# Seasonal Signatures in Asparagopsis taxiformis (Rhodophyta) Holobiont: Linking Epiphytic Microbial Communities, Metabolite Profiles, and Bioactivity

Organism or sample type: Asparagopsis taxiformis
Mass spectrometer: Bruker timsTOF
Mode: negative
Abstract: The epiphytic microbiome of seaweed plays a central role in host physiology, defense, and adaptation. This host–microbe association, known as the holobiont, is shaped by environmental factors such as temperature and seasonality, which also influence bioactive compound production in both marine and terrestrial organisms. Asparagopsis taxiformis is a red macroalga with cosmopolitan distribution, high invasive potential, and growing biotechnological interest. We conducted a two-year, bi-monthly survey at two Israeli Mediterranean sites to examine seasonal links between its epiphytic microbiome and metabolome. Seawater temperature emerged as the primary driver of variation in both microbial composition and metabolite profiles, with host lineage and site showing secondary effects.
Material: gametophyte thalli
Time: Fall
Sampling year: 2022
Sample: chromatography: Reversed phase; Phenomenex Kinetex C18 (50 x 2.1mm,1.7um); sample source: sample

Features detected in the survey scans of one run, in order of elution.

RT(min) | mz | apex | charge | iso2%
0.92 | 162.9201 | 1.7e3 | - | -
0.92 | 259.2753 | 1.6e3 | - | -
0.92 | 259.0672 | 1.6e3 | - | -
0.92 | 259.3232 | 1.6e3 | - | -
0.92 | 259.0865 | 1.6e3 | - | -
0.92 | 259.3028 | 1.5e3 | - | -
0.92 | 259.1264 | 1.3e3 | - | -
0.92 | 259.0528 | 1.2e3 | - | -
0.94 | 186.8806 | 6.5e3 | - | -
0.94 | 250.7539 | 1.9e3 | - | -
0.94 | 259.2699 | 1.7e3 | - | -
0.94 | 190.9189 | 1.6e3 | - | -
0.94 | 259.2905 | 1.6e3 | - | -
0.94 | 259.3782 | 1.6e3 | - | -
0.96 | 215.8394 | 1.8e3 | - | -
0.96 | 259.2359 | 1.6e3 | - | -
0.96 | 259.2145 | 1.4e3 | - | -
0.96 | 259.3720 | 1.3e3 | - | -
0.96 | 259.1878 | 1.2e3 | - | -
0.98 | 259.2567 | 1.7e3 | - | -
0.98 | 258.7907 | 1.6e3 | - | -
0.98 | 259.6892 | 1.4e3 | - | -
0.98 | 258.9903 | 1.3e3 | - | -
0.98 | 259.5763 | 1.2e3 | - | -
1.00 | 138.9225 | 8.3e3 | - | -
1.00 | 181.8425 | 1.5e3 | - | -
1.00 | 259.3910 | 1.3e3 | - | -
1.02 | 232.8689 | 1.2e3 | - | -
1.02 | 259.0940 | 1.2e3 | - | -
1.16 | 478.6377 | 1.6e3 | - | -
1.16 | 420.7792 | 1.1e3 | - | -
1.18 | 230.8717 | 3.6e3 | - | -
1.23 | 442.6616 | 2.7e3 | - | -
1.25 | 220.9964 | 1.2e3 | - | -
1.35 | 179.8445 | 1.6e3 | - | -
1.37 | 322.8635 | 1.3e3 | - | -
1.37 | 347.7421 | 1.1e3 | - | -
1.42 | 347.7421 | 1.1e3 | - | -
1.50 | 121.0297 | 3.4e3 | - | -
1.51 | 444.6763 | 1.1e3 | - | -
1.53 | 262.8797 | 1.8e3 | - | -
1.53 | 252.7517 | 1.5e3 | - | -
1.55 | 255.2333 | 1.4e3 | - | -
1.60 | 260.8828 | 4.3e3 | - | -
1.60 | 368.7628 | 1.5e3 | - | -
1.70 | 256.8911 | 1.8e3 | - | -
1.86 | 332.7290 | 1.2e3 | - | -
1.92 | 173.0138 | 1.1e3 | - | -
1.96 | 442.6615 | 1.2e3 | - | -
1.98 | 446.6736 | 2.2e3 | - | -
1.98 | 252.7521 | 1.5e3 | - | -
1.98 | 448.6718 | 1.3e3 | - | -
1.98 | 234.9765 | 1.2e3 | - | -
1.99 | 354.8465 | 2.3e3 | - | -
2.03 | 394.7241 | 1.5e3 | - | -
2.03 | 444.6754 | 1.5e3 | - | -
2.08 | 320.7402 | 1.6e3 | - | -
2.11 | 358.8425 | 1.9e3 | - | -
2.16 | 366.7652 | 1.6e3 | - | -
2.18 | 255.2333 | 1.5e3 | - | -
2.28 | 252.7518 | 1.2e3 | - | -
2.32 | 204.8650 | 3.8e3 | - | -
2.32 | 318.7418 | 1.4e3 | - | -
2.34 | 202.8673 | 2.2e3 | - | -
2.37 | 206.8622 | 1.8e3 | - | -
2.39 | 304.8322 | 6.1e3 | - | -
2.39 | 306.8300 | 5.5e3 | - | -
2.58 | 320.7397 | 1.2e3 | - | -
2.73 | 274.8751 | 1.5e3 | - | -
2.76 | 255.2334 | 1.7e3 | - | -
2.76 | 328.8791 | 1.2e3 | - | -
3.02 | 230.8712 | 5.6e3 | - | -
3.02 | 274.8752 | 1.3e3 | - | -
3.04 | 228.9320 | 1.2e3 | - | -
3.14 | 232.8685 | 1.5e3 | - | -
3.18 | 222.9153 | 2.7e3 | - | -
3.30 | 228.8736 | 3.8e3 | - | -
3.33 | 328.8799 | 1.5e3 | - | -
3.35 | 206.9502 | 1.5e3 | - | -
3.35 | 138.8753 | 1.2e3 | - | -
3.45 | 220.8297 | 2.4e3 | - | -
3.62 | 192.8791 | 3.0e3 | - | -
3.64 | 246.9266 | 7.3e3 | - | -
3.64 | 250.7540 | 1.9e3 | - | -
3.69 | 194.8761 | 3.8e3 | - | -
3.69 | 198.8404 | 1.4e3 | - | -
3.71 | 252.8101 | 3.7e3 | - | -
3.71 | 274.8754 | 2.0e3 | - | -
3.71 | 328.8800 | 1.4e3 | - | -
3.75 | 366.7655 | 1.4e3 | - | -
3.77 | 196.8733 | 1.9e3 | - | -
3.78 | 138.8753 | 1.2e3 | - | -
3.82 | 252.7519 | 1.9e3 | - | -
3.88 | 120.9109 | 4.7e3 | - | -
3.91 | 179.8445 | 1.3e3 | - | -
3.93 | 182.8858 | 1.4e3 | - | -
3.95 | 118.9130 | 4.6e3 | - | -
3.95 | 228.9321 | 1.5e3 | - | -
3.97 | 275.8240 | 5.0e3 | - | -
3.97 | 278.8121 | 2.3e3 | - | -
4.00 | 255.2337 | 1.5e3 | - | -
4.02 | 398.7555 | 1.7e3 | - | -
4.02 | 593.6107 | 1.6e3 | - | -
4.02 | 539.6307 | 1.3e3 | - | -
4.07 | 541.6286 | 5.1e3 | - | -
4.11 | 426.7506 | 2.6e3 | - | -
4.11 | 236.8285 | 2.4e3 | - | -
4.11 | 330.8116 | 1.7e3 | - | -
4.12 | 332.8094 | 2.1e3 | - | -
4.14 | 589.6146 | 1.8e3 | - | -
4.14 | 206.9500 | 1.5e3 | - | -
4.16 | 547.6223 | 4.7e3 | - | -
4.16 | 238.8259 | 4.1e3 | - | -
4.16 | 240.8234 | 3.3e3 | - | -
4.16 | 138.0196 | 1.4e3 | - | -
4.17 | 276.9371 | 1.8e3 | - | -
4.24 | 310.8206 | 1.2e3 | - | -
4.28 | 464.6666 | 5.4e3 | - | -
4.28 | 276.8011 | 2.5e3 | - | -
4.28 | 468.6629 | 2.2e3 | - | -
4.28 | 255.2334 | 1.4e3 | - | -
4.29 | 452.6628 | 4.0e3 | - | -
4.29 | 420.1882 | 3.5e3 | - | -
4.31 | 450.6648 | 3.0e3 | - | -
4.31 | 350.7521 | 1.6e3 | - | -
4.33 | 528.5935 | 1.4e3 | - | -
4.35 | 530.5913 | 5.3e3 | - | -
4.35 | 536.5853 | 4.7e3 | - | -
4.35 | 454.6608 | 3.0e3 | - | -
4.35 | 138.0561 | 2.0e3 | - | -
4.38 | 366.7650 | 1.8e3 | - | -
4.40 | 356.7409 | 1.5e3 | - | -
4.41 | 466.6646 | 5.1e3 | - | -
4.41 | 462.6688 | 2.0e3 | - | -
4.45 | 352.7858 | 1.6e3 | - | -
4.47 | 368.7627 | 1.9e3 | - | -
4.47 | 294.6896 | 1.7e3 | - | -
4.49 | 318.7611 | 1.4e3 | - | -
4.51 | 319.8391 | 2.0e3 | - | -
4.53 | 286.7709 | 8.4e3 | - | -
4.53 | 286.7381 | 3.1e3 | - | -
4.53 | 270.8258 | 2.8e3 | - | -
4.53 | 312.7731 | 1.8e3 | - | -
4.55 | 320.7596 | 3.5e3 | - | -
4.55 | 324.7558 | 1.6e3 | - | -
4.57 | 322.7578 | 3.6e3 | - | -
4.57 | 564.5975 | 1.6e3 | - | -
4.57 | 224.8767 | 1.4e3 | - | -
4.57 | 348.7763 | 1.3e3 | - | -
4.57 | 378.7649 | 1.2e3 | - | -
4.59 | 268.8279 | 4.4e3 | - | -
4.59 | 562.5991 | 2.0e3 | - | -
4.59 | 310.7752 | 2.0e3 | - | -
4.61 | 438.6649 | 2.7e3 | - | -
4.61 | 442.6607 | 2.6e3 | - | -
4.61 | 316.7951 | 1.6e3 | - | -
4.61 | 293.7679 | 1.3e3 | - | -
4.63 | 440.6629 | 4.2e3 | - | -
4.63 | 282.8263 | 2.5e3 | - | -
4.63 | 314.8164 | 2.4e3 | - | -
4.63 | 354.7837 | 1.8e3 | - | -
4.66 | 524.6513 | 1.4e3 | - | -
4.68 | 520.6574 | 1.8e3 | - | -
4.68 | 138.8753 | 1.8e3 | - | -
4.70 | 302.8333 | 4.9e3 | - | -
4.70 | 378.7471 | 3.4e3 | - | -
4.70 | 368.7273 | 2.4e3 | - | -
4.73 | 468.6751 | 6.5e3 | - | -
4.73 | 306.8288 | 6.5e3 | - | -
4.73 | 366.7292 | 5.7e3 | - | -
4.73 | 364.7313 | 5.7e3 | - | -
4.73 | 472.6716 | 5.7e3 | - | -
4.73 | 380.7453 | 3.9e3 | - | -
4.73 | 346.8422 | 3.7e3 | - | -
4.73 | 344.8444 | 2.3e3 | - | -
4.73 | 310.8215 | 2.3e3 | - | -
4.73 | 348.8404 | 2.1e3 | - | -
4.73 | 522.6540 | 2.0e3 | - | -
4.73 | 310.8390 | 1.7e3 | - | -
4.73 | 382.7433 | 1.6e3 | - | -
4.73 | 352.8489 | 1.4e3 | - | -
4.73 | 484.6711 | 1.4e3 | - | -
4.73 | 260.8425 | 1.2e3 | - | -
4.75 | 388.7473 | 7.9e3 | - | -
4.75 | 390.7461 | 7.5e3 | - | -
4.75 | 228.9146 | 3.7e3 | - | -
4.75 | 230.9124 | 3.4e3 | - | -
4.75 | 546.7084 | 3.3e3 | - | -
4.75 | 308.8233 | 3.1e3 | - | -
4.75 | 362.7338 | 2.5e3 | - | -
4.75 | 392.7440 | 2.5e3 | - | -
4.75 | 278.8303 | 2.4e3 | - | -
4.75 | 179.8445 | 2.4e3 | - | -
4.75 | 466.6734 | 2.0e3 | - | -
4.75 | 474.6697 | 2.0e3 | - | -
4.75 | 486.6693 | 1.4e3 | - | -
4.77 | 544.7103 | 4.1e3 | - | -
4.77 | 510.6674 | 3.6e3 | - | -
4.77 | 518.6599 | 3.6e3 | - | -
4.77 | 542.7133 | 2.5e3 | - | -
